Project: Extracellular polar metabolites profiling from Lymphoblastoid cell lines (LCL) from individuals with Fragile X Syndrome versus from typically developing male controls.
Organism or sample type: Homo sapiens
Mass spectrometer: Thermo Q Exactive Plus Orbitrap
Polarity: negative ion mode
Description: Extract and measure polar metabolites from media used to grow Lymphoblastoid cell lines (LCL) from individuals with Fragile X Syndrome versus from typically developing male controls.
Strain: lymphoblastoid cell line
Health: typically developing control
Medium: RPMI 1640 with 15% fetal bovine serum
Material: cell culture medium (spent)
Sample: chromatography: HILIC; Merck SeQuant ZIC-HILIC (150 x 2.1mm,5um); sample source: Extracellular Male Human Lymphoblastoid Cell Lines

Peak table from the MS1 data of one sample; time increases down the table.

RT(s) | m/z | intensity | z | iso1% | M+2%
8 | 175.098 | 4.7e4 | - | - | -
11 | 121.028 | 1.7e5 | - | - | -
11 | 215.057 | 5.2e4 | - | - | -
17 | 188.082 | 5.7e4 | - | - | -
17 | 188.065 | 4.9e4 | - | - | -
17 | 215.105 | 4.8e4 | - | - | -
18 | 141.066 | 9.1e4 | - | - | -
18 | 76.987 | 7.6e4 | - | - | -
18 | 164.057 | 7.3e4 | - | - | -
18 | 139.061 | 7.2e4 | - | - | -
18 | 186.066 | 6.7e4 | - | - | -
18 | 186.041 | 6.6e4 | - | - | -
18 | 194.056 | 6.4e4 | - | - | -
18 | 83.032 | 6.4e4 | - | - | -
18 | 175.025 | 6.1e4 | - | - | -
18 | 145.015 | 5.8e4 | - | - | -
18 | 206.068 | 5.8e4 | - | - | -
18 | 174.030 | 5.6e4 | - | - | -
18 | 84.044 | 5.5e4 | - | - | -
18 | 127.014 | 5.5e4 | - | - | -
18 | 173.065 | 5.3e4 | - | - | -
18 | 208.062 | 5.2e4 | - | - | -
18 | 112.050 | 5.2e4 | - | - | -
18 | 110.071 | 5.2e4 | - | - | -
18 | 204.052 | 5.2e4 | - | - | -
18 | 176.065 | 5.2e4 | - | - | -
18 | 160.087 | 5.0e4 | - | - | -
18 | 174.086 | 4.8e4 | - | - | -
18 | 112.003 | 4.8e4 | - | - | -
24 | 194.988 | 5.1e4 | - | - | -
29 | 106.043 | 8.5e4 | - | - | -
29 | 136.998 | 7.9e4 | - | - | -
29 | 192.077 | 5.6e4 | - | - | -
29 | 199.081 | 5.1e4 | - | - | -
29 | 139.061 | 4.8e4 | - | - | -
30 | 186.041 | 6.6e4 | - | - | -
30 | 136.891 | 4.8e4 | - | - | -
37 | 72.008 | 5.4e4 | - | - | -
39 | 121.028 | 1.8e5 | - | - | -
42 | 139.014 | 7.7e4 | - | - | -
